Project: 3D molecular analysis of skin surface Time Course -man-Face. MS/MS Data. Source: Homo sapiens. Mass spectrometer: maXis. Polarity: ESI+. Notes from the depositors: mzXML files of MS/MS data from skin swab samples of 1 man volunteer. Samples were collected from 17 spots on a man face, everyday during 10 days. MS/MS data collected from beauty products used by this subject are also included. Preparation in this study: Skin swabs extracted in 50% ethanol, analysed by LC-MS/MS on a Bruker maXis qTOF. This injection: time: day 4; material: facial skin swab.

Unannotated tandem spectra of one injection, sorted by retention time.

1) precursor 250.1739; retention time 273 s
Peak m/z	250.178	248.198	247.951	235.256	235.168	233.203	230.011	229.127	223.144	219.216	217.111	209.084	207.100	205.827	202.990	194.034	192.085	191.101	162.947	149.132	147.112	146.095	140.966	121.883	121.107
RelativeIntensity	100.0	4.6	4.5	4.9	6.0	5.6	5.1	5.9	1.9	4.6	5.0	5.6	5.1	4.7	5.4	5.1	5.9	7.0	5.1	5.6	5.1	5.6	2.4	6.8	5.5

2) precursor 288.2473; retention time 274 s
Peak m/z	282.034	272.109	271.240	264.018	257.168	257.120	253.242	253.188	252.230	251.206	250.226	235.203	234.259	229.145	228.056	227.122	226.220	223.230	223.210	223.129	222.214	220.932	171.096	157.129	147.192	145.103	135.116	97.991
RelativeIntensity	38.5	32.0	10.7	28.7	31.2	40.2	47.5	35.3	100.0	28.7	37.7	27.9	27.9	35.3	31.2	36.1	43.4	69.7	44.3	29.5	23.8	39.4	26.2	10.7	50.0	35.3	39.4	32.0

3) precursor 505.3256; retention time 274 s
Peak m/z	505.333	503.296	503.225	486.724	486.333	479.205	467.342	437.750	430.200	405.202	368.191	361.156	343.115	331.190	292.192	291.101	288.887	279.207	271.082	261.128	226.052	225.149	211.112	177.841	164.917	161.146	129.104	114.953
RelativeIntensity	100.0	20.6	13.9	13.9	13.5	16.9	13.5	18.6	13.9	15.2	13.9	13.5	14.2	17.6	19.6	12.5	14.2	12.5	12.8	14.9	17.9	15.2	13.2	15.9	18.9	17.6	18.6	13.5

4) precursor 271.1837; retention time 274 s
Peak m/z	271.186	255.152	253.241	252.229	247.225	236.206	233.194	233.112	231.089	230.956	229.959	229.214	228.131	223.129	215.107	213.080	210.127	209.133	209.110	205.091	159.129	155.072	153.118	149.144	136.122	128.951	111.079	104.859
RelativeIntensity	100.0	10.5	12.1	12.1	11.1	11.1	9.5	7.9	10.2	12.1	9.5	25.9	15.1	12.1	16.7	12.1	13.8	13.1	11.1	14.1	4.3	7.5	14.1	4.6	11.5	14.8	14.8	15.1

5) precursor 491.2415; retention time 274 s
Peak m/z	489.313	489.262	488.273	457.323	455.257	453.233	451.908	447.245	434.296	423.657	398.277	397.820	349.679	297.115	293.125	283.154	265.167	250.178	247.143	243.962	235.094	227.123	222.214	201.058	195.106	187.127	125.092	123.117
RelativeIntensity	48.0	100.0	57.1	59.8	45.5	64.9	72.8	42.9	44.2	53.3	50.7	72.8	61.0	71.4	52.0	67.5	42.9	88.3	45.5	45.5	49.4	62.4	46.8	53.3	52.0	48.0	59.8	55.9

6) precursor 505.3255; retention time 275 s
Peak m/z	505.331	502.325	489.252	487.418	485.359	439.275	424.972	409.206	409.041	402.198	400.110	387.209	373.223	345.781	345.163	337.764	335.208	303.176	283.138	279.193	279.157	255.167	250.173	250.049	231.077	198.145	195.122	115.924
RelativeIntensity	100.0	6.9	6.5	6.5	6.7	7.9	8.1	8.5	9.1	10.3	10.5	8.9	6.5	7.5	9.5	8.9	8.3	12.5	9.1	9.5	11.3	7.3	15.8	8.9	6.3	7.9	7.3	11.3

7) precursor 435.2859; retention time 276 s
Peak m/z	433.367	433.261	433.222	432.303	432.237	415.109	388.087	384.129	378.203	377.151	374.215	352.221	344.247	340.223	339.947	332.227	304.203	255.229	249.109	246.112	223.114	217.146	209.118	155.102	142.999	139.073	119.030	92.016
RelativeIntensity	80.0	60.0	63.6	70.9	67.2	63.6	49.1	58.2	72.7	63.6	47.3	100.0	74.5	80.0	50.9	63.6	78.2	70.9	69.1	70.9	67.2	76.4	69.1	56.4	80.0	85.5	63.6	61.8

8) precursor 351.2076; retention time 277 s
Peak m/z	349.656	349.202	349.143	347.750	341.057	340.686	333.189	331.281	331.205	330.998	328.155	313.211	309.310	309.139	307.199	291.233	289.151	273.147	246.068	235.137	213.048	197.160	191.107	177.088	165.076	113.117	75.991
RelativeIntensity	39.7	84.5	67.3	65.5	48.3	60.4	69.0	60.4	63.8	55.2	43.1	56.9	39.7	100.0	74.1	55.2	20.7	55.2	56.9	91.4	63.8	37.9	75.9	65.5	34.5	86.2	41.4

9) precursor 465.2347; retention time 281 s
Peak m/z	463.333	463.293	463.252	463.162	462.214	456.217	447.245	445.236	439.229	431.733	430.216	427.335	405.186	365.200	353.115	331.056	327.182	319.182	303.170	295.214	280.102	239.146	213.138	209.104	204.177	197.040	151.088	139.063
RelativeIntensity	59.4	48.5	100.0	73.5	70.3	79.7	59.4	45.3	56.3	56.3	46.9	51.6	50.0	79.7	51.6	79.7	43.8	54.7	87.5	64.1	46.9	73.5	59.4	50.0	75.0	54.7	81.3	46.9

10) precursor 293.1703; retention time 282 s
Peak m/z	293.171	291.157	275.118	273.131	271.154	259.167	252.200	246.165	239.106	233.157	230.838	227.104	201.115	196.063	183.089	164.110	158.973	139.035	125.052	93.067
RelativeIntensity	100.0	59.7	10.1	42.8	40.3	33.6	15.1	33.6	45.4	42.0	4.2	5.9	40.3	27.7	30.2	26.0	33.6	26.9	28.6	30.2

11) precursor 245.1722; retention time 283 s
Peak m/z	245.172	243.234	243.186	243.130	243.105	234.100	228.167	227.162	225.102	216.104	207.097	205.135	204.092	203.033	202.104	198.013	192.076	191.137	186.229	181.156	163.153	157.052	152.029	150.988	135.054	125.095	116.078	110.867
RelativeIntensity	67.4	21.1	22.3	26.3	27.4	28.6	20.0	100.0	26.9	26.9	26.3	18.9	20.6	17.1	25.1	17.1	24.6	20.0	18.3	66.3	25.1	26.3	28.0	24.0	36.0	22.9	23.4	29.7

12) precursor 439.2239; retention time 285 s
Peak m/z	437.325	437.242	437.121	436.271	436.227	435.267	433.446	427.204	427.138	423.284	421.325	405.763	405.254	397.245	397.209	396.210	395.189	382.255	370.280	313.951	294.793	293.278	268.200	193.107	182.086	161.128
RelativeIntensity	51.7	100.0	46.7	71.7	71.7	75.0	58.3	51.7	76.6	80.0	38.3	50.0	75.0	66.7	58.3	60.0	51.7	70.0	63.3	75.0	55.0	48.3	35.0	68.3	41.7	28.3

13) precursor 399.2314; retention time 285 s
Peak m/z	399.233	397.300	397.238	383.279	379.211	365.215	360.060	359.241	358.287	356.188	322.268	311.151	297.177	288.201	256.814	251.133	243.021	233.203	233.148	223.088	215.174	181.113	174.105	170.118	155.112	153.015	151.007	127.131
RelativeIntensity	100.0	83.2	70.8	32.7	44.2	39.8	39.8	37.2	34.5	32.7	35.4	36.3	38.9	38.1	31.0	34.5	39.8	31.9	34.5	38.9	40.7	34.5	39.8	37.2	31.0	32.7	33.6	38.1

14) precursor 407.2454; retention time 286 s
Peak m/z	405.270	405.190	390.282	389.268	385.711	380.712	375.214	374.081	363.228	359.245	347.998	347.249	344.078	334.229	322.208	294.073	265.213	251.099	243.127	229.142	225.156	193.093	191.236	179.083	161.133	156.075	122.059	110.073
RelativeIntensity	57.6	36.4	34.8	36.4	59.1	40.9	62.1	51.5	51.5	75.8	56.0	36.4	100.0	71.2	63.6	60.6	53.0	53.0	78.8	71.2	54.6	65.2	62.1	90.9	54.6	56.0	47.0	60.6

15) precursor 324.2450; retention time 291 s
Peak m/z	322.291	322.161	322.136	307.224	304.290	303.083	298.347	289.181	287.168	285.275	284.090	283.088	280.152	278.183	266.173	265.251	236.007	227.197	205.123	204.089	203.228	197.149	195.170	193.148	193.093	172.144	135.053	105.065
RelativeIntensity	56.8	40.9	44.3	25.0	51.1	42.0	50.0	39.8	34.1	23.9	44.3	50.0	37.5	54.5	39.8	51.1	47.7	46.6	38.6	28.4	47.7	59.1	47.7	35.2	35.2	36.4	100.0	50.0

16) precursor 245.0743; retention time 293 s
Peak m/z	245.077	243.235	243.185	243.083	238.125	228.019	215.837	210.083	200.131	197.017	137.134	131.086	95.085
RelativeIntensity	100.0	12.5	12.5	15.6	11.8	15.2	8.6	9.3	12.1	16.3	11.8	10.0	12.8

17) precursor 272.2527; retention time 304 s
Peak m/z	270.296	270.273	269.822	255.164	254.958	243.245	240.226	237.186	235.824	235.165	233.906	227.197	227.122	212.038	203.175	170.089	164.858	160.001	145.101	141.991	136.931	135.079	134.998	129.163	117.086	111.113	109.102	104.069
RelativeIntensity	55.8	86.5	76.9	63.4	75.0	73.1	100.0	75.0	65.4	69.2	94.2	100.0	65.4	55.8	76.9	84.6	86.5	48.1	76.9	82.7	82.7	57.7	61.5	73.1	98.1	94.2	65.4	82.7

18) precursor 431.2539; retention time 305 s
Peak m/z	429.333	429.247	429.176	429.135	428.233	414.724	407.147	397.308	363.277	342.319	339.251	331.176	309.019	298.145	297.115	294.967	291.155	281.206	269.156	269.126	242.014	187.100	164.031	150.934	107.080
RelativeIntensity	61.5	67.3	51.9	55.8	71.1	100.0	32.7	75.0	57.7	13.5	80.8	36.5	67.3	84.6	59.6	71.1	90.4	26.9	84.6	94.3	71.1	100.0	76.9	76.9	46.2

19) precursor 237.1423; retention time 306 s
Peak m/z	235.244	235.137	212.088	197.158	188.925	183.909	178.072	154.993
RelativeIntensity	36.4	100.0	88.6	70.5	84.1	84.1	61.3	81.8

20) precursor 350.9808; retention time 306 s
Peak m/z	349.198	348.989	335.223	335.186	333.200	327.113	315.197	314.011	309.173	309.138	308.117	307.192	297.334	297.166	292.113	285.188	272.995	255.075	243.248	243.055	224.245	217.023	215.867	208.247	197.121	195.097	134.935	123.042
RelativeIntensity	31.5	100.0	33.1	26.8	21.3	15.0	28.3	34.7	32.3	15.0	27.6	39.4	8.7	32.3	13.4	11.0	54.3	27.6	13.4	34.7	34.7	26.0	40.2	37.0	25.2	37.0	22.8	21.3

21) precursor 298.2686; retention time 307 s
Peak m/z	281.891	281.268	280.312	280.265	276.265	262.249	257.246	255.206	253.223	248.228	240.222	238.261	236.843	229.010	201.109	197.199	197.127	183.173	183.095	181.156	176.133	149.135	145.106	137.127	133.099	127.115	108.079	106.065
RelativeIntensity	14.9	34.2	10.4	100.0	13.1	11.0	13.4	9.2	15.2	11.6	13.1	12.5	11.9	10.1	12.2	10.4	12.2	12.2	15.8	12.5	13.7	11.3	9.8	14.9	11.9	14.6	18.8	15.8

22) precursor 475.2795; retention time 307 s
Peak m/z	475.285	473.346	468.931	456.286	454.277	438.192	429.354	428.810	426.152	425.260	399.267	395.130	363.130	350.096	335.176	324.140	311.123	298.995	291.199	261.180	229.142	223.100	200.142	171.132	145.941	139.075	133.067	95.085
RelativeIntensity	100.0	11.9	14.4	10.9	11.2	11.9	15.3	10.3	8.8	15.0	8.8	9.4	8.8	11.9	8.8	11.2	15.9	13.7	19.1	12.2	8.1	8.8	12.8	12.5	9.7	11.9	13.4	14.4

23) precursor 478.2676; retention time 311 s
Peak m/z	478.269	475.287	459.219	435.206	415.224	391.190	359.709	359.208	337.180	335.288	327.171	318.677	315.177	295.189	291.182	274.135	271.151	252.120	251.155	230.118	227.126	208.101	193.057	171.136	128.120	127.996	109.103	95.013
RelativeIntensity	23.5	16.3	17.9	23.5	16.9	22.3	14.7	16.3	17.6	21.0	14.4	16.0	16.9	16.6	16.6	15.4	16.0	16.6	15.4	26.3	18.8	25.1	15.7	100.0	15.1	15.4	16.6	15.1

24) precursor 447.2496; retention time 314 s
Peak m/z	447.255	445.737	445.243	444.249	428.278	419.227	411.322	382.162	364.139	362.138	329.179	323.309	303.214	298.110	295.152	269.155	266.169	231.225	229.121	177.109	175.075	172.144	171.136	145.000	133.090	128.057	121.041	120.925
RelativeIntensity	100.0	17.6	12.0	4.7	6.7	4.9	5.1	6.3	5.3	4.6	7.6	6.4	5.9	5.9	5.2	4.7	6.7	6.2	6.2	4.9	4.8	5.1	8.0	4.8	6.4	6.4	5.3	5.3

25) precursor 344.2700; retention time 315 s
Peak m/z	342.112	341.215	325.273	325.208	306.108	305.103	297.070	289.263	285.262	285.205	285.104	275.055	269.770	269.211	245.173	240.234	234.125	229.121	211.216	209.196	191.186	169.117	155.104	154.938	144.105	141.089	109.095	93.056
RelativeIntensity	33.0	25.0	31.0	38.0	36.0	80.0	28.0	38.0	44.0	100.0	38.0	30.0	36.0	44.0	33.0	37.0	27.0	37.0	33.0	40.0	49.0	44.0	21.0	42.0	30.0	33.0	32.0	40.0

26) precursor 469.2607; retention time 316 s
Peak m/z	469.266	467.755	467.350	467.252	459.283	453.289	435.310	376.263	364.147	353.279	348.262	311.122	303.235	283.178	280.912	231.171	227.143	221.133	201.174	191.129	171.145	149.130	149.059	145.103	130.959	125.106	121.085	105.065
RelativeIntensity	47.5	68.5	16.0	100.0	16.4	20.1	17.8	15.5	18.7	21.0	15.5	17.8	18.7	22.4	21.9	26.5	24.2	21.9	17.3	17.8	18.3	20.1	16.4	19.2	16.0	23.3	20.1	19.2

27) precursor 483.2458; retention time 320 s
Peak m/z	481.261	481.244	480.792	467.316	467.281	465.279	463.271	441.188	431.302	427.241	423.235	403.281	403.246	398.443	365.181	345.153	331.183	325.208	312.124	280.059	278.220	277.013	269.257	269.054	202.177	197.210	120.092	93.033
RelativeIntensity	100.0	69.8	92.5	83.0	62.3	60.4	64.1	69.8	60.4	62.3	83.0	68.0	60.4	94.4	79.3	83.0	73.6	71.7	66.0	58.5	69.8	66.0	90.6	79.3	60.4	79.3	64.1	94.4

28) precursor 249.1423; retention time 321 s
Peak m/z	249.146	247.081	246.234	233.188	232.210	232.165	231.186	224.761	204.177	203.189	195.131	193.112	189.161	186.928	166.092	163.151	151.115	148.116	137.052	136.975	135.130	135.046	133.104	133.060	107.086
RelativeIntensity	100.0	2.7	2.0	5.6	5.2	6.5	6.9	4.9	9.6	6.7	5.6	7.2	5.2	4.9	9.0	7.9	5.6	7.4	7.2	8.7	4.0	6.5	9.0	7.9	6.3

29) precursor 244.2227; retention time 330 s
Peak m/z	242.286	229.841	228.203	227.205	226.223	226.184	208.181	197.187	196.183	191.173	183.135	163.156	148.024	147.112	143.103	140.065	135.901	123.046	109.097	95.089
RelativeIntensity	36.6	12.9	36.6	100.0	38.7	31.2	43.0	40.9	41.9	22.6	43.0	57.0	46.3	15.1	49.5	38.7	53.8	33.3	37.6	36.6

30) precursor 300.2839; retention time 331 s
Peak m/z	298.351	284.288	283.299	283.272	282.286	282.147	264.208	254.176	253.279	245.204	239.247	238.242	236.084	227.179	219.214	183.175	174.139	161.088	147.114	143.106	135.116	122.110	109.101	102.021	97.098
RelativeIntensity	65.1	78.8	50.0	43.9	100.0	42.4	63.6	57.6	75.7	65.1	66.7	57.6	65.1	56.0	62.1	65.1	62.1	34.8	57.6	68.2	63.6	43.9	81.8	56.0	84.8

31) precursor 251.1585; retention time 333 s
Peak m/z	249.172	249.150	249.106	235.201	232.125	219.178	217.202	195.067	192.151	189.163	181.118	177.133
RelativeIntensity	46.9	100.0	31.3	36.5	5.2	37.4	32.2	14.8	45.2	24.4	40.9	35.6

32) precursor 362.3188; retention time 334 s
Peak m/z	360.358	359.131	345.229	344.314	341.129	340.138	331.374	327.304	326.304	324.268	323.115	317.686	317.214	308.284	305.126	281.108	249.102	245.176	241.119	227.055	226.956	187.069	182.097	154.929	152.965	145.105	142.939	136.924
RelativeIntensity	54.1	73.8	57.4	59.0	70.5	80.4	95.1	50.8	65.6	100.0	88.6	83.6	73.8	90.2	57.4	78.7	65.6	57.4	50.8	82.0	80.4	47.6	85.3	63.9	82.0	50.8	54.1	88.6

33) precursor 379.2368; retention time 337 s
Peak m/z	377.264	377.224	377.186	365.284	364.253	363.225	359.211	339.101	329.140	322.272	313.141	312.132	311.130	296.155	287.148	283.226	281.250	267.199	267.148	265.176	237.116	229.196	195.123	143.108	135.054	130.899	121.037
RelativeIntensity	40.0	92.5	41.3	35.0	62.5	30.0	30.0	32.5	100.0	50.0	67.5	51.3	95.0	31.2	43.7	45.0	36.2	66.2	43.7	57.5	40.0	55.0	53.8	57.5	51.3	48.7	68.7

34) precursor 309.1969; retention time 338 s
Peak m/z	307.252	307.189	305.023	294.223	293.216	293.179	291.192	286.120	268.193	267.200	265.242	255.177	249.182	244.093	239.888	227.062	197.062	195.145	178.952	151.105	148.948	142.940	141.068	119.080	101.030	86.091
RelativeIntensity	22.5	83.7	25.0	67.5	46.2	33.7	37.5	56.2	36.2	36.2	21.2	42.5	46.2	55.0	26.2	55.0	38.7	65.0	50.0	36.2	37.5	100.0	48.7	48.7	43.8	42.5

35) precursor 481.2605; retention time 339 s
Peak m/z	479.251	470.264	435.160	432.266	430.303	420.104	417.221	393.185	390.255	384.078	353.096	351.292	322.236	288.127	284.141	282.288	281.163	253.172	234.116	225.147	209.055	207.060	202.186	199.165	171.101	170.113	163.026	147.078
RelativeIntensity	79.7	66.1	84.8	79.7	100.0	64.4	74.6	79.7	71.2	57.6	88.1	69.5	64.4	86.5	88.1	66.1	86.5	64.4	91.5	66.1	76.2	79.7	74.6	84.8	55.9	74.6	76.2	67.8

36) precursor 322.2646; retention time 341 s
Peak m/z	322.269	320.217	307.262	305.247	298.881	297.094	281.156	261.112	233.069	227.077	190.161	145.051	134.137	125.133	109.070	95.083	95.036
RelativeIntensity	100.0	8.7	8.9	12.2	14.1	14.6	8.9	9.8	8.7	12.5	10.8	8.1	7.9	5.4	10.6	11.7	7.9

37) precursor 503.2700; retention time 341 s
Peak m/z	501.269	500.944	500.310	499.706	494.288	485.329	444.346	444.216	438.067	423.325	362.281	354.302	349.180	343.185	337.168	335.230	322.279	322.108	283.189	273.240	249.188	235.134	234.235	217.103	207.129	199.175	195.103	168.092
RelativeIntensity	73.0	69.8	85.7	74.6	69.8	100.0	55.5	65.1	68.2	69.8	77.7	57.1	55.5	52.4	53.9	73.0	85.7	65.1	65.1	58.7	55.5	61.9	63.5	66.7	60.3	69.8	57.1	65.1

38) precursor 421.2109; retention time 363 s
Peak m/z	408.269	343.268	342.267	341.266	341.101	339.277	333.135	304.165	266.170	230.216	166.085	165.987	148.014	87.968
RelativeIntensity	4.7	7.5	13.4	100.0	4.2	5.5	4.4	4.7	4.1	4.9	4.5	4.1	4.7	4.1

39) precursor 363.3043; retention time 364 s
Peak m/z	361.237	338.976	333.680	332.289	329.667	325.134	321.780	319.285	313.768	264.730	258.242	257.242	213.232	195.156	195.123	177.111	133.088	131.029
RelativeIntensity	19.1	17.6	29.7	16.6	27.1	13.1	10.1	21.6	14.1	6.5	17.6	16.1	22.6	24.6	100.0	24.1	44.2	13.1

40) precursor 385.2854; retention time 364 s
Peak m/z	383.334	383.214	380.709	380.437	380.126	350.305	327.946	296.203	295.012	291.244	290.894	285.128	282.282	246.097	245.148	242.185	203.104	157.064
RelativeIntensity	44.9	11.6	29.0	15.9	55.1	50.7	17.4	17.4	50.7	43.5	42.1	50.7	100.0	17.4	31.9	37.7	46.4	50.7

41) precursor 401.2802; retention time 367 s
Peak m/z	399.366	399.328	399.254	399.176	391.194	369.177	363.247	358.185	353.320	340.158	339.155	339.078	330.223	321.293	320.288	319.290	318.101	297.304	297.176	297.063	296.291	281.309	200.215	158.101	151.098	145.050	142.937	139.103
RelativeIntensity	44.1	43.0	44.1	100.0	46.2	36.6	33.3	34.4	34.4	35.5	69.9	45.2	47.3	47.3	79.6	100.0	38.7	44.1	44.1	39.8	83.9	37.6	55.9	66.7	36.6	50.5	36.6	47.3

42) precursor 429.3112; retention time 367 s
Peak m/z	429.317	427.331	427.191	426.381	426.348	412.029	411.245	405.205	387.169	385.226	385.128	369.157	355.253	354.297	350.129	349.116	349.075	327.196	323.306	322.307	312.183	249.147	193.926	155.015	136.926	129.931	115.967	113.963
RelativeIntensity	100.0	6.8	8.6	7.8	9.1	9.1	7.6	8.9	7.6	6.2	7.2	14.4	6.8	6.4	7.6	6.8	11.5	13.4	12.1	9.1	8.2	7.2	8.2	7.6	6.6	8.0	9.5	8.4

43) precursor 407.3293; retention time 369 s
Peak m/z	405.268	405.195	405.172	369.161	365.142	342.215	341.148	340.149	339.153	323.237	315.709	301.264	299.162	295.241	287.981	267.167	262.171	257.254	240.135	239.743	239.150	221.144	213.222	195.114	191.098	169.192	97.118	81.914
RelativeIntensity	22.6	23.9	17.0	24.5	15.1	12.6	24.5	11.3	100.0	25.1	17.0	30.8	27.7	18.9	31.4	20.8	28.9	22.0	32.7	22.6	20.8	37.1	29.6	18.2	18.9	20.8	22.0	23.9

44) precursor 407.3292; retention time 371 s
Peak m/z	407.330	381.150	340.160	339.158	332.197	329.211	319.288	317.246	312.359	301.280	295.220	295.158	293.206	258.251	257.292	257.245	239.145	238.844	237.140	221.129	213.225	200.829	177.108	169.192	158.820	133.087	125.126	111.083
RelativeIntensity	100.0	26.0	24.0	64.0	22.7	34.0	26.0	32.7	24.0	31.3	22.7	25.3	24.7	26.0	20.7	37.3	44.0	38.7	26.7	21.3	35.3	26.7	48.7	29.3	25.3	68.0	36.0	26.7

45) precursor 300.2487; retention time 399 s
Peak m/z	298.268	298.175	294.181	285.245	281.247	264.229	263.240	262.221	261.218	255.209	252.235	246.222	245.219	239.124	235.244	213.173	207.177	199.169	191.174	189.163	185.150	181.158	175.149	151.149	137.134	123.121	122.072	109.105
RelativeIntensity	28.2	28.2	31.7	26.8	100.0	36.6	59.1	28.2	31.7	26.8	42.3	55.6	31.0	40.1	30.3	31.0	28.9	29.6	28.9	26.8	27.5	26.8	32.4	34.5	39.4	31.7	30.3	32.4

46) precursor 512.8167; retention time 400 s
Peak m/z	511.291	510.829	510.327	509.955	509.319	497.377	495.342	458.307	457.310	423.136	417.249	393.213	381.306	375.225	351.210	299.193	294.718	285.188	279.100	267.171	241.194	229.151	226.223	219.216	199.116	193.799	187.121	121.857
RelativeIntensity	48.1	34.6	27.6	50.6	100.0	26.3	31.4	26.3	38.5	23.7	24.4	34.6	23.1	30.1	28.8	26.3	25.7	33.3	23.1	28.2	30.8	28.8	23.7	32.7	28.2	28.2	35.9	25.7

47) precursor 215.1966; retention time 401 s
Peak m/z	215.197	205.262	197.191	195.164	180.176	177.160	170.001	163.151	159.144	139.113	132.111	129.872	125.098	123.120	123.046	120.894	117.093	111.117	111.077	109.097	103.076	101.060	97.102	95.081
RelativeIntensity	100.0	21.4	18.4	18.9	25.9	12.9	5.5	19.9	17.9	20.4	18.4	20.4	22.4	32.8	21.9	20.9	38.8	20.9	19.4	44.8	21.4	23.9	28.4	18.4

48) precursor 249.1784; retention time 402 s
Peak m/z	210.092	205.162	174.139	149.098	124.124	78.932
RelativeIntensity	60.4	66.7	70.8	100.0	62.5	62.5

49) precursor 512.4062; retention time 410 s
Peak m/z	510.817	510.412	510.300	509.803	509.304	503.933	496.395	495.390	495.198	490.019	429.303	407.349	328.208	327.204	309.183	301.275	298.011	267.166	265.156	258.245	256.240	255.241	255.215	223.094	177.111	133.084	117.091	97.100
RelativeIntensity	16.6	6.5	20.2	53.2	31.2	6.5	36.9	100.0	6.7	7.6	8.7	8.5	7.9	20.1	12.0	10.3	6.4	7.6	8.1	14.3	6.8	6.7	6.5	7.8	21.7	19.0	8.5	7.0

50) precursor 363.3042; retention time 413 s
Peak m/z	363.308	361.240	361.168	322.215	318.251	301.288	297.239	297.176	257.249	242.907	226.951	197.149	196.133	195.121	177.114	166.070	152.870	151.093	135.102	135.081	134.086	133.118	133.085	132.971	130.970	113.128	106.882	93.932
RelativeIntensity	100.0	26.9	11.0	7.1	15.6	13.1	28.6	13.1	22.6	12.4	16.6	15.9	19.1	49.5	28.6	12.0	7.8	16.3	12.7	13.4	16.3	7.8	51.2	11.0	12.4	18.0	17.7	14.5

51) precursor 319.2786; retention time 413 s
Peak m/z	317.218	299.258	298.692	289.169	277.255	277.136	275.191	263.210	261.103	258.188	258.018	253.219	225.224	158.973	151.097
RelativeIntensity	100.0	48.0	31.0	56.0	13.0	41.0	25.0	57.0	55.0	24.0	34.0	47.0	55.0	33.0	68.0
